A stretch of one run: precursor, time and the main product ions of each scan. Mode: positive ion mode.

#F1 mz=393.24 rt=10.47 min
120.99 (7), 158.96 (9), 189.09 (6), 261.14 (5), 321.24 (6), 330.69 (6), 337.14 (5), 362.19 (6), 364.87 (5), 391.21 (7), 393.09 (5), 393.12 (5), 393.21 (100), 393.30 (9)

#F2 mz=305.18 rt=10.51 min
153.29 (5), 197.16 (4), 206.86 (5), 222.95 (4), 244.13 (4), 257.04 (4), 303.14 (13), 305.10 (5), 305.16 (100)

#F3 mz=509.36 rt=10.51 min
141.13 (11), 155.07 (11), 226.95 (14), 235.09 (12), 271.30 (10), 316.80 (10), 377.10 (10), 441.30 (12), 442.30 (13), 489.20 (13), 507.33 (63), 507.79 (22), 509.32 (100), 509.59 (12)

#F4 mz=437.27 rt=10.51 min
90.98 (7), 149.01 (6), 184.89 (11), 185.08 (6), 232.97 (6), 286.31 (8), 322.86 (7), 346.78 (7), 371.29 (10), 390.21 (7), 419.33 (6), 434.21 (6), 434.34 (6), 437.23 (100)

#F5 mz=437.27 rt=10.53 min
184.89 (7), 188.11 (10), 218.11 (7), 232.98 (7), 252.88 (9), 306.18 (6), 347.79 (7), 371.15 (6), 406.21 (8), 420.66 (6), 434.21 (7), 435.29 (6), 437.24 (100), 437.32 (7)

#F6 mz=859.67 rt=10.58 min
158.96 (8), 226.95 (15), 362.93 (6), 388.85 (5), 441.30 (100), 441.36 (5), 442.22 (5), 442.30 (21), 443.30 (9), 459.76 (5), 522.60 (32), 523.60 (12), 857.52 (5), 859.54 (24)

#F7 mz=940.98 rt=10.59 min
158.96 (10), 226.95 (26), 227.95 (6), 264.93 (6), 265.96 (7), 277.95 (6), 283.05 (6), 294.94 (9), 385.18 (6), 522.60 (100), 523.60 (65), 524.60 (18), 566.89 (7), 634.87 (8)

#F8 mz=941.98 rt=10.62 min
158.96 (6), 226.95 (22), 254.29 (6), 265.96 (10), 306.90 (6), 362.93 (6), 401.93 (5), 429.93 (5), 469.95 (6), 522.60 (100), 523.60 (33), 524.61 (11), 566.89 (8), 941.64 (5)

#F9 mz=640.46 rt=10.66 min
158.97 (13), 235.91 (14), 283.26 (22), 286.92 (17), 337.11 (13), 362.92 (18), 365.84 (14), 430.91 (13), 439.15 (13), 569.31 (22), 570.32 (17), 638.40 (17), 640.41 (100), 640.59 (18)

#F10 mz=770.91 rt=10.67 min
158.96 (46), 226.95 (100), 265.96 (14), 291.90 (13), 362.92 (23), 430.91 (40), 498.91 (64), 499.91 (16), 566.89 (36), 567.90 (14), 634.88 (17), 767.52 (15), 768.48 (14), 768.54 (14)

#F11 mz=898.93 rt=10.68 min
200.96 (11), 226.95 (27), 343.85 (10), 430.91 (19), 441.29 (15), 449.04 (11), 451.90 (11), 480.55 (100), 481.55 (52), 482.54 (17), 522.59 (12), 660.80 (12), 896.64 (12), 898.65 (14)

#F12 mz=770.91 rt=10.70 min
158.96 (19), 226.95 (100), 227.07 (11), 265.97 (11), 356.11 (10), 362.93 (17), 430.91 (27), 441.28 (12), 441.31 (11), 442.30 (14), 498.90 (49), 566.88 (33), 628.88 (10), 767.55 (17)

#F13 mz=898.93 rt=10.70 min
200.95 (9), 226.95 (13), 269.22 (9), 362.93 (10), 480.55 (100), 481.56 (55), 482.55 (19), 483.30 (12), 483.54 (10), 554.91 (9), 555.87 (10), 566.88 (11), 592.81 (11), 898.60 (12)

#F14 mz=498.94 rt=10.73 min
77.95 (10), 158.96 (26), 184.89 (15), 226.95 (100), 270.21 (9), 294.94 (18), 362.93 (24), 363.93 (9), 442.29 (13), 456.34 (10), 483.14 (10), 495.57 (11), 496.84 (16), 497.31 (9)

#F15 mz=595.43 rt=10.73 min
133.03 (9), 158.96 (9), 174.08 (7), 177.09 (8), 226.95 (12), 252.88 (14), 393.20 (7), 493.55 (7), 523.31 (8), 525.29 (17), 592.40 (8), 592.56 (7), 593.35 (12), 595.38 (100)

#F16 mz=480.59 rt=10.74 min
158.97 (3), 256.30 (4), 315.90 (2), 397.63 (3), 413.27 (2), 430.91 (2), 441.18 (3), 441.30 (83), 442.30 (33), 467.84 (2), 477.31 (3), 478.34 (3), 480.44 (3), 480.55 (100)

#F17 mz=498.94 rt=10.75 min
122.10 (8), 158.97 (20), 226.95 (100), 227.95 (11), 294.93 (8), 362.93 (8), 427.85 (8), 455.13 (11), 462.77 (9), 495.57 (17), 496.48 (8), 496.57 (10), 497.24 (12), 499.29 (14)

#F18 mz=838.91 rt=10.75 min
152.20 (10), 158.96 (21), 226.95 (100), 362.93 (17), 430.91 (20), 441.30 (12), 498.90 (17), 566.89 (26), 634.87 (23), 702.86 (26), 770.85 (12), 771.48 (22), 835.23 (10), 838.57 (11)

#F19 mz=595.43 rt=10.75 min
173.08 (17), 226.95 (23), 312.30 (10), 348.18 (9), 362.92 (10), 460.92 (10), 525.29 (13), 526.28 (17), 529.39 (11), 538.59 (9), 551.56 (10), 593.38 (13), 595.38 (100), 595.47 (14)

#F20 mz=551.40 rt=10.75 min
133.98 (10), 185.13 (10), 203.13 (10), 207.14 (10), 210.11 (9), 253.15 (9), 265.96 (15), 424.32 (11), 481.26 (14), 482.26 (12), 549.29 (10), 551.35 (100), 551.63 (17), 551.67 (11)

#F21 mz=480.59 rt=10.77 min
226.95 (3), 289.18 (2), 308.06 (3), 368.78 (2), 371.16 (2), 409.48 (3), 433.23 (2), 441.30 (66), 442.30 (25), 443.30 (3), 477.31 (2), 478.29 (5), 478.32 (3), 480.55 (100)

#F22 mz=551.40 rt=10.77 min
130.16 (8), 137.10 (8), 158.96 (8), 236.08 (9), 362.93 (9), 465.53 (9), 467.19 (9), 503.27 (8), 540.84 (8), 548.32 (10), 549.31 (9), 549.35 (16), 549.40 (11), 551.35 (100)

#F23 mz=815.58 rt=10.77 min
133.98 (12), 158.97 (11), 226.95 (27), 318.87 (10), 337.01 (10), 362.92 (9), 379.88 (9), 397.29 (10), 401.23 (9), 443.92 (9), 455.19 (11), 677.11 (9), 815.51 (100), 815.59 (10)

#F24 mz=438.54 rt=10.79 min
45.86 (6), 127.15 (6), 165.01 (5), 189.02 (5), 273.06 (5), 301.07 (5), 304.98 (4), 358.45 (4), 359.20 (5), 384.81 (4), 399.24 (7), 434.22 (4), 438.24 (31), 438.50 (100)

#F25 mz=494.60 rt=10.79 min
158.96 (7), 203.00 (5), 210.12 (4), 226.95 (13), 310.84 (4), 362.92 (6), 452.79 (4), 455.37 (4), 456.31 (5), 463.26 (5), 492.30 (6), 492.54 (4), 492.80 (4), 494.57 (100)

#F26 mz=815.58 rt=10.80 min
200.96 (9), 226.95 (33), 243.94 (11), 270.98 (16), 320.86 (9), 362.92 (26), 423.33 (9), 430.91 (15), 434.89 (11), 539.94 (10), 626.77 (9), 651.88 (11), 815.51 (100), 815.59 (9)

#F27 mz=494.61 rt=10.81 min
117.02 (3), 151.57 (3), 158.96 (5), 226.95 (13), 270.32 (3), 285.71 (3), 294.95 (5), 362.92 (8), 446.51 (3), 455.31 (8), 492.30 (4), 492.56 (6), 492.82 (3), 494.57 (100)

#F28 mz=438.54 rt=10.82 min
129.99 (4), 158.96 (4), 174.12 (4), 214.25 (4), 224.62 (5), 232.91 (4), 241.64 (4), 264.14 (4), 284.96 (4), 301.07 (4), 368.04 (5), 438.24 (16), 438.44 (5), 438.50 (100)

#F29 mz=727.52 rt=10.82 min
135.00 (8), 158.97 (11), 185.88 (8), 252.88 (21), 262.89 (7), 311.21 (9), 311.26 (11), 441.31 (8), 465.22 (7), 524.83 (14), 612.70 (7), 613.48 (8), 685.43 (12), 727.46 (100)

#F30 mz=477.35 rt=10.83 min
158.96 (39), 175.11 (35), 207.15 (36), 221.10 (61), 226.95 (35), 236.35 (37), 256.28 (53), 305.16 (38), 333.29 (37), 345.28 (39), 441.29 (100), 445.30 (41), 477.23 (35), 477.29 (57)

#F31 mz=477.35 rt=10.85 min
256.30 (45), 273.14 (47), 275.16 (40), 284.59 (43), 337.15 (41), 379.14 (51), 392.02 (50), 439.80 (47), 474.35 (60), 474.81 (40), 475.44 (45), 475.80 (46), 477.16 (63), 477.31 (100)

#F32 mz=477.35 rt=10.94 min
177.11 (51), 226.95 (47), 232.98 (47), 270.98 (75), 280.19 (67), 362.92 (57), 436.80 (57), 459.28 (69), 474.81 (59), 475.11 (67), 475.50 (53), 477.24 (67), 477.28 (54), 477.32 (100)

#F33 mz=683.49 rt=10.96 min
158.96 (17), 207.21 (8), 226.95 (17), 247.22 (8), 261.19 (8), 284.91 (8), 362.94 (9), 419.23 (7), 613.35 (23), 614.35 (8), 663.39 (8), 665.45 (10), 681.36 (11), 683.43 (100)

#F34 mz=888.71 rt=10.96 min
226.95 (39), 230.99 (13), 326.89 (9), 418.81 (11), 422.88 (9), 441.29 (14), 454.66 (9), 455.31 (100), 456.32 (52), 457.27 (10), 457.32 (12), 458.28 (12), 634.88 (12), 886.90 (11)

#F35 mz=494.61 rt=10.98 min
226.95 (4), 242.29 (1), 243.28 (1), 270.32 (2), 294.94 (1), 362.93 (1), 455.31 (13), 456.31 (3), 457.33 (1), 491.31 (1), 492.54 (1), 494.26 (1), 494.38 (1), 494.57 (100)

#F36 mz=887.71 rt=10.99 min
158.96 (8), 184.91 (6), 217.00 (5), 226.95 (24), 300.97 (6), 430.91 (6), 454.51 (5), 455.31 (100), 456.32 (20), 494.55 (7), 498.89 (7), 669.90 (5), 816.53 (6), 885.60 (8)

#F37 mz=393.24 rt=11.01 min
66.92 (4), 90.98 (5), 149.02 (6), 158.96 (7), 226.95 (7), 232.98 (5), 239.09 (4), 241.11 (5), 255.93 (5), 265.95 (4), 350.25 (6), 390.25 (4), 393.21 (100), 393.31 (5)

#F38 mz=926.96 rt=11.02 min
226.95 (20), 243.95 (6), 265.96 (5), 269.96 (5), 362.93 (7), 430.91 (8), 480.55 (6), 494.57 (100), 495.57 (24), 496.57 (9), 497.56 (7), 859.53 (6), 922.09 (5), 923.01 (12)

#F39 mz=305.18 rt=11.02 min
113.06 (3), 155.60 (3), 214.98 (3), 238.01 (3), 285.29 (4), 303.10 (14), 303.14 (6), 305.02 (3), 305.16 (100), 305.30 (3)

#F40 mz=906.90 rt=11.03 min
158.97 (31), 226.95 (100), 227.95 (10), 265.96 (14), 362.93 (28), 430.91 (14), 473.30 (12), 494.56 (25), 566.89 (12), 634.87 (16), 702.87 (19), 770.85 (11), 903.58 (17), 904.56 (19)

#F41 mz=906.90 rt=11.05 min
158.97 (29), 226.95 (100), 265.96 (11), 362.93 (25), 430.91 (21), 480.55 (21), 494.56 (43), 498.90 (21), 566.89 (17), 634.88 (17), 702.87 (24), 770.86 (17), 903.56 (12), 904.57 (26)

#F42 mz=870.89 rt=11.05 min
219.96 (7), 226.95 (34), 270.99 (8), 294.94 (7), 362.92 (10), 430.92 (11), 438.50 (100), 439.51 (33), 441.30 (54), 442.30 (30), 455.31 (72), 456.32 (33), 566.89 (13), 634.87 (8)

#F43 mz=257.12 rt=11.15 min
76.27 (8), 90.98 (8), 129.98 (7), 165.06 (9), 173.11 (7), 174.11 (7), 216.17 (7), 226.14 (8), 239.14 (7), 257.07 (7), 257.10 (100), 257.14 (19), 257.27 (8), 257.32 (8)

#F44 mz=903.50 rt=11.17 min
158.96 (3), 226.95 (23), 243.95 (3), 294.94 (3), 362.92 (6), 430.91 (6), 455.32 (3), 566.88 (3), 634.88 (5), 702.86 (5), 770.87 (4), 899.58 (3), 903.42 (100), 903.56 (13)

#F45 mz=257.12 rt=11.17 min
227.28 (5), 239.14 (11), 255.15 (5), 257.10 (100), 257.16 (4)

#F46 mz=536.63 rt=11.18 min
196.49 (10), 201.20 (13), 226.95 (22), 227.46 (13), 254.29 (13), 265.96 (46), 284.30 (19), 336.92 (14), 489.64 (11), 490.82 (11), 533.35 (17), 534.38 (11), 536.57 (68), 536.61 (100)

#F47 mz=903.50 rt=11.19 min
158.96 (2), 226.95 (24), 362.93 (6), 430.92 (4), 455.31 (6), 498.90 (4), 522.60 (3), 566.89 (3), 625.27 (2), 634.88 (7), 702.85 (6), 770.85 (6), 903.43 (100), 903.56 (7)

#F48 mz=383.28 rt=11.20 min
130.97 (10), 191.08 (8), 231.11 (10), 233.12 (8), 237.11 (8), 245.13 (10), 259.15 (10), 317.21 (13), 342.22 (100), 343.22 (17), 344.22 (53), 345.22 (13), 381.23 (15), 383.25 (12)

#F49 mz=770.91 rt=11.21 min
144.10 (12), 226.95 (100), 265.96 (19), 280.18 (12), 362.92 (54), 430.92 (29), 441.31 (11), 498.90 (57), 566.89 (27), 567.89 (15), 634.88 (38), 702.87 (25), 767.52 (12), 769.06 (11)

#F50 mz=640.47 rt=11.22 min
108.08 (18), 150.12 (18), 240.46 (21), 256.27 (18), 265.96 (31), 283.27 (28), 311.30 (33), 339.24 (26), 352.82 (20), 430.91 (19), 553.30 (27), 569.32 (28), 593.89 (20), 640.41 (100)

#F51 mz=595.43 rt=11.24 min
158.96 (14), 184.89 (11), 226.95 (11), 293.17 (9), 294.95 (10), 442.22 (9), 497.28 (54), 498.28 (23), 525.29 (26), 526.28 (9), 553.34 (10), 593.32 (11), 595.30 (11), 595.38 (100)

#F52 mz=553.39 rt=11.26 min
122.09 (8), 171.06 (8), 242.29 (6), 325.28 (5), 442.22 (10), 497.28 (100), 498.28 (44), 550.36 (6), 550.63 (12), 551.35 (46), 551.58 (8), 551.62 (6), 551.84 (9), 553.35 (6)

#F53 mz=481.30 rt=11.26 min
141.16 (9), 199.13 (9), 226.95 (9), 294.94 (11), 439.28 (9), 441.29 (76), 441.38 (9), 442.30 (30), 448.29 (11), 479.25 (17), 479.34 (13), 480.99 (12), 481.26 (100), 481.55 (33)

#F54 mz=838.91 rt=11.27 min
200.95 (10), 226.95 (100), 265.97 (12), 291.89 (10), 294.94 (25), 362.93 (22), 430.91 (30), 431.01 (11), 498.89 (12), 566.89 (30), 634.89 (16), 702.87 (23), 771.48 (19), 838.57 (11)

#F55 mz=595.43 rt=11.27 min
199.09 (11), 214.12 (12), 226.95 (24), 269.32 (11), 320.86 (13), 331.17 (14), 362.94 (18), 430.91 (15), 497.28 (76), 498.28 (29), 524.28 (16), 525.29 (26), 595.38 (100), 595.48 (13)

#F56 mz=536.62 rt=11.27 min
138.09 (14), 222.09 (17), 232.13 (14), 265.97 (26), 281.05 (11), 300.98 (12), 333.95 (12), 342.09 (13), 401.94 (25), 455.32 (15), 469.33 (15), 469.93 (11), 536.33 (13), 536.58 (100)

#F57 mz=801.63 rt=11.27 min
149.68 (13), 158.96 (19), 226.95 (46), 228.96 (11), 352.19 (10), 362.93 (18), 430.91 (19), 498.90 (24), 538.95 (11), 634.86 (18), 738.46 (11), 799.49 (12), 801.49 (22), 801.57 (100)

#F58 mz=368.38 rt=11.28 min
77.01 (8), 184.89 (7), 257.10 (8), 280.10 (9), 280.73 (9), 282.32 (81), 283.32 (13), 298.93 (8), 326.34 (55), 327.21 (8), 327.35 (17), 368.23 (8), 368.35 (100), 368.43 (11)

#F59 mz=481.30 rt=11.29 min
171.00 (4), 197.08 (4), 230.93 (5), 285.30 (5), 384.26 (6), 411.23 (7), 413.29 (6), 440.98 (5), 441.30 (39), 442.30 (5), 444.29 (4), 479.28 (5), 481.26 (100), 481.55 (24)

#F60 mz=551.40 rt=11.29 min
125.80 (12), 156.08 (10), 200.95 (9), 254.28 (14), 255.28 (10), 385.15 (12), 442.24 (9), 469.92 (10), 481.26 (18), 497.28 (24), 548.61 (9), 551.35 (100), 551.55 (9), 551.63 (25)

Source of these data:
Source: Cyanobacteria
Acquired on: maXis
Preparation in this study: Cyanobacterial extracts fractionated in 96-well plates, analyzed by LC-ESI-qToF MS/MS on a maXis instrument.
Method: LC-ESI-qToF MS/MS, maXis
Study: Cyanobacteria
